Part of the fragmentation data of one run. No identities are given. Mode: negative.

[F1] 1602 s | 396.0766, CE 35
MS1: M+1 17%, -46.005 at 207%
378.2205:100 379.2404:66 372.8791:60 350.1303:58 306.0392:49 293.0079:35 153.0628:34 303.2618:26 332.3456:25 263.9372:20 263.2847:20 250.1885:20 352.2632:18 161.1343:17 268.1624:17 266.0771:16 273.1992:15 292.1724:12

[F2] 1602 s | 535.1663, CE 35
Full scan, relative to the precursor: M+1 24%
517.1602:100 179.0854:32 503.3139:31 475.3102:29 345.1235:29 472.4024:25 175.0029:18 405.3015:11 337.3712:10 181.9611:10 164.8387:8 459.0244:7 223.0471:6 489.0590:6 399.1124:5 491.2517:5 378.1755:5 377.1555:5

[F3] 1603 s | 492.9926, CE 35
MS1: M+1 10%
411.1271:100 285.1222:7 474.2092:2 448.2969:2

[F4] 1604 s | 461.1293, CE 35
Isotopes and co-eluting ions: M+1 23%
417.2227:100 443.1860:20 285.1165:11 161.0296:4

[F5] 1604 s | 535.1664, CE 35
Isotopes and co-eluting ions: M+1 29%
517.2966:100 503.3993:65 475.3341:62 345.2565:55 359.2139:48 472.3630:38 175.1158:38 173.1234:32 455.3197:31 179.0259:25 377.8087:23 196.9700:23 364.9116:22 337.1212:22 368.2443:20 417.0473:20 497.2665:20 429.1632:15

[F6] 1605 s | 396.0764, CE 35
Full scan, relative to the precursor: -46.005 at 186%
234.1003:100 348.2020:78 351.9758:67 383.2913:59 350.0325:58 190.0915:54 215.2743:52 360.0519:48 379.9000:48 378.3344:45 308.0728:37 375.2803:31 280.9208:26 221.9723:26 327.0868:24 292.2182:23 211.0116:22 241.0371:21

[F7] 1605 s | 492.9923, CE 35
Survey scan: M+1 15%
411.1858:100 285.0519:9 449.3607:3 474.0052:2 325.1255:2

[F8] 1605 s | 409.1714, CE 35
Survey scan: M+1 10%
363.2303:100 154.9883:6 178.9820:5 211.1622:5 335.2418:4 207.0544:4 240.8689:3 327.2036:2

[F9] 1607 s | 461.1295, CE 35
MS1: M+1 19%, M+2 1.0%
417.2289:100 443.2025:19 285.1354:12 160.9862:4

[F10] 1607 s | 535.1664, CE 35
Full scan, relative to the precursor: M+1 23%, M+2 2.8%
517.2840:100 475.2108:58 345.2130:57 178.9371:36 503.2292:31 471.3394:30 499.2319:18 174.9713:14 380.4351:12 190.9955:10 429.1939:10 472.4040:9 417.2761:8 164.0881:8 491.0113:7 156.9070:7 214.9377:7 488.9185:7

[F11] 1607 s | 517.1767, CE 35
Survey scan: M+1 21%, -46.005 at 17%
471.2229:100 473.9440:17 388.1860:5 499.2916:3 455.3302:3 407.2938:3 473.1989:2 372.2487:2

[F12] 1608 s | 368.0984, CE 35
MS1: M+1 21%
206.0025:100 161.9561:14 160.0416:7

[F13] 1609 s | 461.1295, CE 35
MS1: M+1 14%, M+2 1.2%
417.2206:100 443.2949:20 285.0911:12 160.9487:4

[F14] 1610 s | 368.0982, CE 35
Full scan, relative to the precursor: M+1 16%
206.0982:100 162.0966:16 159.9660:7

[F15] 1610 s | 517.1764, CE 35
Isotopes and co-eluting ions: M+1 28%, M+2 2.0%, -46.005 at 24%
471.2867:100 383.2084:4 292.2471:3 308.1768:3 252.2769:3 365.3107:3 421.2011:3 472.6639:2 354.9881:2 350.1662:2

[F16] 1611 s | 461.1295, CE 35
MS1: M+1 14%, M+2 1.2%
417.2492:100 418.3163:45 443.2442:21 285.1052:14 444.3270:8 286.2618:4 160.9671:4

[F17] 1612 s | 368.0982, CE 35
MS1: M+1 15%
206.0188:100 162.0957:15 159.9658:7

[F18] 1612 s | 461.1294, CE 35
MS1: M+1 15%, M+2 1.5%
417.2946:100 443.1863:20 418.3358:20 285.1147:15 444.2269:4 160.9662:4

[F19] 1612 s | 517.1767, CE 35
471.3792:100 354.9182:15 407.0721:14 425.3345:11 420.9758:9 310.9504:8 499.3939:8 470.7546:6 414.9915:5 321.1279:5 330.2166:4 429.1390:4 454.3990:3 412.3286:3 474.0532:3 435.3021:3 152.8444:2 481.7200:2

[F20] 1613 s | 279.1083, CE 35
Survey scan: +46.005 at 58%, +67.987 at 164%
118.9289:100 89.0165:90 100.9847:80 112.9298:77 143.0027:46 160.9603:32 261.0944:29 179.0788:27 233.0345:21 124.9191:16 235.0787:12 148.9058:10 117.0970:6 114.9848:5 96.9252:5 216.1270:4 169.0710:3 131.9091:3

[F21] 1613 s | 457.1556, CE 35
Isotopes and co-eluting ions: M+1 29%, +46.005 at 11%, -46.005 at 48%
411.2027:100 413.2786:15 342.1673:7 439.3033:6 369.0861:6 328.2192:6 440.1900:3 359.3764:2

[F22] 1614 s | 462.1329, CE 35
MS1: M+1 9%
417.2484:100 418.1980:31 443.1724:21 285.1682:14 444.1821:7 161.0538:4 286.2061:3

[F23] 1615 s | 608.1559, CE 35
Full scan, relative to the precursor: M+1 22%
272.0922:100 254.1387:82 590.2265:82 479.2468:31 446.2364:24 335.1771:21 179.1383:13 210.1092:8 563.3645:4 478.1468:2

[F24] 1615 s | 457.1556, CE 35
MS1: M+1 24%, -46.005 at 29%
411.0431:100 413.2459:9 369.1584:4 439.2102:4 359.2777:2

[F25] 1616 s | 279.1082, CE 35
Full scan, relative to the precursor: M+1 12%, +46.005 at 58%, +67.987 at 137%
119.0154:100 100.9840:53 113.0130:49 142.9645:48 88.8878:44 131.0025:25 233.1307:15 261.1896:15 116.9334:15 179.0792:14 160.9441:12 148.9503:10 234.9876:6 262.0438:5 216.1257:4 98.9335:4 96.8633:3 125.0764:3

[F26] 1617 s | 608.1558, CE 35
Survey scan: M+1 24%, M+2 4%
272.1886:100 254.0692:65 590.1614:60 479.2839:33 446.2338:25 335.0861:21 179.0965:11 210.1472:10 478.5092:2

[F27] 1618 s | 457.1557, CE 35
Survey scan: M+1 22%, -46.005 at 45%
411.0958:100 342.2114:7 413.2539:6 416.4277:3 439.4438:3 369.1506:3 341.1116:3

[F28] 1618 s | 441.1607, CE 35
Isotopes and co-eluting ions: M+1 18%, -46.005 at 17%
395.1831:100 310.7935:4

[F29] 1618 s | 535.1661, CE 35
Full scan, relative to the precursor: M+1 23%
329.2397:100 490.9821:47 493.2780:18 167.0244:12 451.2156:10 268.9977:4 371.1141:3 400.3048:3

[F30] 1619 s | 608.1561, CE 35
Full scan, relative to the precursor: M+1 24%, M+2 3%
272.0911:100 254.0718:65 590.3265:61 479.2321:32 446.1569:24 335.1978:19 210.0638:10 179.0938:9 589.6630:4 320.1364:3 428.1029:3 564.3790:2

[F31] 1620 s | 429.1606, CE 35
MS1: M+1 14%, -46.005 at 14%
383.1870:100

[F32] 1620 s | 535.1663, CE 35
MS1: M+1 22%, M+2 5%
329.1147:100 490.8792:46 493.2213:14 167.0977:8 519.2206:8 451.4109:4 269.1801:3 430.8546:2

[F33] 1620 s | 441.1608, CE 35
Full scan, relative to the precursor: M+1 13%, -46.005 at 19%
395.2877:100 311.1215:3 423.0631:3 397.0880:2

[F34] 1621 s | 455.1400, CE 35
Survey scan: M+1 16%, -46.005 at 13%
411.2484:100 339.1479:37 409.1994:12 341.1282:8 383.1588:5 193.1147:5 306.0328:5 369.2473:5 337.1508:4

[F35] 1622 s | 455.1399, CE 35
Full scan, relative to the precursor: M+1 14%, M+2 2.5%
411.1636:100 339.2290:17 409.1867:6 437.2292:4 341.2361:4 192.9955:4 279.2817:3 235.1734:2 407.2582:2

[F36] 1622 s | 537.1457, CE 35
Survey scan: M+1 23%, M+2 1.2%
329.1059:100 491.1109:39 490.4344:11 167.0429:7 493.1447:6 269.0200:6 519.0982:5 451.3112:4 430.8145:3

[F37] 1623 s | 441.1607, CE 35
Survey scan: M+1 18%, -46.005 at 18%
395.2525:100 423.1320:3 311.0174:3

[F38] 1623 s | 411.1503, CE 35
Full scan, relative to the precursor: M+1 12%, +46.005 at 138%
369.1795:100 351.1860:30 365.3030:14 329.1290:5 207.1362:2

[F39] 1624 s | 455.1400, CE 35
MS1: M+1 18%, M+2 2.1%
411.1803:100 339.2316:9 409.2302:3 437.1664:2

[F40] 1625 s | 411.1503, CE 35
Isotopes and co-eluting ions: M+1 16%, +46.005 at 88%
369.2063:100 351.1484:37 365.2336:10 329.0507:4

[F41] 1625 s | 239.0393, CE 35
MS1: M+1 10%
138.9913:100 76.8790:3 195.1077:3 177.0332:3

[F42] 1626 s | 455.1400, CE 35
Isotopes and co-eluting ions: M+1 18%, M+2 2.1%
412.1502:100 410.0664:13 339.3205:5 438.0998:4 364.1711:3 358.9123:2

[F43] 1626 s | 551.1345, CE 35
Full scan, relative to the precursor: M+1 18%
422.1371:100 335.1395:87 533.1097:8 469.1647:5 465.0667:4 172.9172:4 505.2009:4 515.2776:3 320.2170:2 170.9894:2

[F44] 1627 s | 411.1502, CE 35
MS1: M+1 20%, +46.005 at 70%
369.1816:100 351.1906:30 365.1674:6 207.1507:3 329.1508:3

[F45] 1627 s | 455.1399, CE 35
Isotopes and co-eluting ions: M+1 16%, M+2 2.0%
412.2915:100 411.2539:15 340.2203:11 339.1525:10 410.2704:3 350.9931:2 363.9575:2

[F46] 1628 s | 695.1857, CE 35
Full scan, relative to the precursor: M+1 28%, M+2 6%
677.1223:100 531.3422:89 672.7949:88 631.1451:81 575.0455:76 310.3068:62 479.1703:57 411.1391:50 651.3228:49 609.2652:49 533.4293:44 267.0557:38 308.9612:35 560.4753:30 490.1846:27 470.5209:25 383.9902:24 686.3723:22

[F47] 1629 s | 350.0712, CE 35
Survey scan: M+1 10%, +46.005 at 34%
169.9453:100 125.9735:72 178.9640:52 143.0677:11 118.8875:9 296.1022:8 257.9706:8 332.1903:8 188.1441:7 314.1378:6 303.0538:5 304.0809:4 305.3481:4 161.9846:4 124.9328:4 306.3540:4 160.9694:4 233.7701:4

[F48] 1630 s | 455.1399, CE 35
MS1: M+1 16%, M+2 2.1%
412.2257:100 340.1757:10 410.1455:9 339.0961:7 438.3941:7 410.9335:5 437.7885:3 370.1953:2 439.1743:2

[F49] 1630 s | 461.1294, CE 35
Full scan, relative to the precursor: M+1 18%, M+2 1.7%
417.2420:100 443.2855:18 285.1748:16 160.9565:6

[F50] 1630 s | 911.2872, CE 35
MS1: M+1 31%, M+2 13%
369.2067:100 411.3273:61 454.6639:52 867.5252:36 601.5486:20 893.3595:18 795.7670:17 410.6611:15 455.3306:13 595.3419:8 844.9221:5

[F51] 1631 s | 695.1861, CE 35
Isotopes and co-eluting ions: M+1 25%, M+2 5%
651.2186:100 411.2866:78 650.4023:64 616.0729:60 649.0739:54 360.8518:52 620.2270:51 561.1733:43 451.3878:41 594.9049:32 677.5460:31 521.3934:26 301.9115:25 538.7387:22 223.1590:21 586.1535:21 635.3818:15 237.9411:13

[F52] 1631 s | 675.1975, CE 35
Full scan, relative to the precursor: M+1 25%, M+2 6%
411.2870:100 657.4816:60 369.2475:48 454.4653:46 503.2617:40 589.2681:40 455.1853:39 218.7688:39 631.2688:36 428.1528:31 612.8974:26 393.2562:23 628.7589:21 552.9664:16 227.0161:14 478.0731:13 494.2490:13 525.3730:12

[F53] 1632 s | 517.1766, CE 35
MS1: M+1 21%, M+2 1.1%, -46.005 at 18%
471.3663:100

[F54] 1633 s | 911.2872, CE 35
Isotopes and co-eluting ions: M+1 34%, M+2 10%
411.3289:100 369.2716:68 875.0408:29 795.5152:23 892.7720:22 508.4725:21 412.1314:17 619.1810:12 867.4531:10 323.1815:9 813.5518:9 879.4598:8 351.1962:8 527.4236:4

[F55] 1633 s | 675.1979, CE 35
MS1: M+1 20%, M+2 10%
411.1744:100 591.2317:62 657.4617:61 503.1783:55 341.1097:39 653.2618:29 648.6951:26 601.3212:23 454.8891:22 513.0493:21 369.3265:17 478.2216:16 630.5392:16 643.5934:14 351.3557:14 542.6027:10 556.8270:10 607.3771:10

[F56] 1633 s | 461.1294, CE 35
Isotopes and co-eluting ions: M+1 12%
417.2661:100 443.2018:21 285.1476:14 161.0797:3

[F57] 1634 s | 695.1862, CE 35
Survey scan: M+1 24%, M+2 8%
650.8896:100 597.1386:71 433.1453:46 676.4808:46 608.4836:42 595.0939:41 411.2192:40 630.9160:39 239.1066:33 373.3231:31 343.1240:31 370.2131:31 651.4952:29 374.2391:28 437.3782:28 289.1774:26 648.9412:25 677.1536:24

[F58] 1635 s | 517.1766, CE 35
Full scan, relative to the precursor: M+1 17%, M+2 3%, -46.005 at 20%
471.3231:100 435.3350:2 499.1904:2

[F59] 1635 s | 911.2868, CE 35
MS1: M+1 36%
411.0228:100 350.9971:98 893.4243:76 460.5419:41 779.6306:34 633.8951:30 369.2504:19 892.4230:14 881.5009:14 867.2606:12 680.9439:11 455.1138:10

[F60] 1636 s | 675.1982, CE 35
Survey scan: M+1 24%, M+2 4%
411.2621:100 351.3109:77 454.9312:72 583.3237:55 656.7651:53 485.1650:50 613.4800:38 559.3687:37 513.2001:36 601.4680:34 660.8169:26 369.3012:25 643.3550:24 631.3502:23 546.7875:22 503.2695:21 655.7914:20 293.1429:18

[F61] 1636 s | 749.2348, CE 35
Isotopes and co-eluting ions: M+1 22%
411.3273:100 705.1187:76 625.2558:35 633.5034:32 605.2679:23 443.4545:21 620.1155:20 729.0615:18 628.5858:15 657.5591:12 730.5240:12 617.4485:10 434.3561:10 560.3550:10 649.2470:10 455.1077:8 471.1357:8 543.1593:7

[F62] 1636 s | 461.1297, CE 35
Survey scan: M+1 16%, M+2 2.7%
417.2463:100 443.1981:16 285.1110:15 160.9813:4

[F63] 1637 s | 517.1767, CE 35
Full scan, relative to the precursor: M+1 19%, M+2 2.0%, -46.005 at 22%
471.3401:100 421.0474:7 277.1078:4 473.1639:3 500.1401:2

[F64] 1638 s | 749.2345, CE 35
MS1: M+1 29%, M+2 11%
705.3262:100 533.1422:49 411.1755:39 719.6199:18 458.3150:16 457.5397:9 454.3875:9 631.2074:7 509.0139:4 467.1576:4 293.2552:4 425.2823:3 311.2038:3

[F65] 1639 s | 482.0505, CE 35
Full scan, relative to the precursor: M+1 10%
464.1862:100 394.1927:48 412.2244:30 350.2306:21 446.1506:16 463.5541:14 438.2480:12 366.2077:10 428.0742:9 436.0966:9 384.1848:9 340.2007:7 358.1144:7 437.2240:6 368.3351:6 253.1545:5 402.1289:5 376.1353:5

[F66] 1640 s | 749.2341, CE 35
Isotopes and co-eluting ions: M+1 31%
693.3467:100 705.2422:81 604.6259:81 543.1503:64 663.0175:56 466.9521:50 631.0874:40 602.9951:29 706.9717:27 680.1518:25 731.6134:23 659.4354:21 411.3883:17 634.3096:16 719.5410:15 703.2531:14 687.4827:11 587.1422:9

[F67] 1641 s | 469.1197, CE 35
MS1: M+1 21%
425.1772:100

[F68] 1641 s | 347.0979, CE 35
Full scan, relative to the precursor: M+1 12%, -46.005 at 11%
301.1214:100

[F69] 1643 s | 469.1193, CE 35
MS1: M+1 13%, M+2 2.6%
425.2788:100

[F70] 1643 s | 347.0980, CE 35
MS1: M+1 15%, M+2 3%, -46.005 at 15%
301.1739:100

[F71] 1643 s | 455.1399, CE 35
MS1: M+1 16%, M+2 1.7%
411.2235:100 413.1018:14 339.2189:7 342.3810:3

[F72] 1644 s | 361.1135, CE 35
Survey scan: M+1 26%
178.9962:100 314.8040:55 224.9746:36 317.0818:20 342.9111:19 301.0941:10 299.2072:6 161.0167:4 263.1353:3 215.0807:3 112.9923:3 250.8777:3 198.1548:2 258.9912:2

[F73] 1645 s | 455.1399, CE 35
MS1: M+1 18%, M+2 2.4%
411.2413:100 339.2096:8 409.2598:2

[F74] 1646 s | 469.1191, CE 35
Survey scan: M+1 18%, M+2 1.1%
425.2772:100

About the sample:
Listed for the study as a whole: Petroselinum crispum, blank sample
Mass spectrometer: LTQ-FT (Thermo Fisher Scientific)
Run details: treatment: cultivation shelf grown, 34S labeled; organism: Petroselinum crispum; tissue: root; cultivar: Paramount
Dataset: LC-MS analysis of parsley
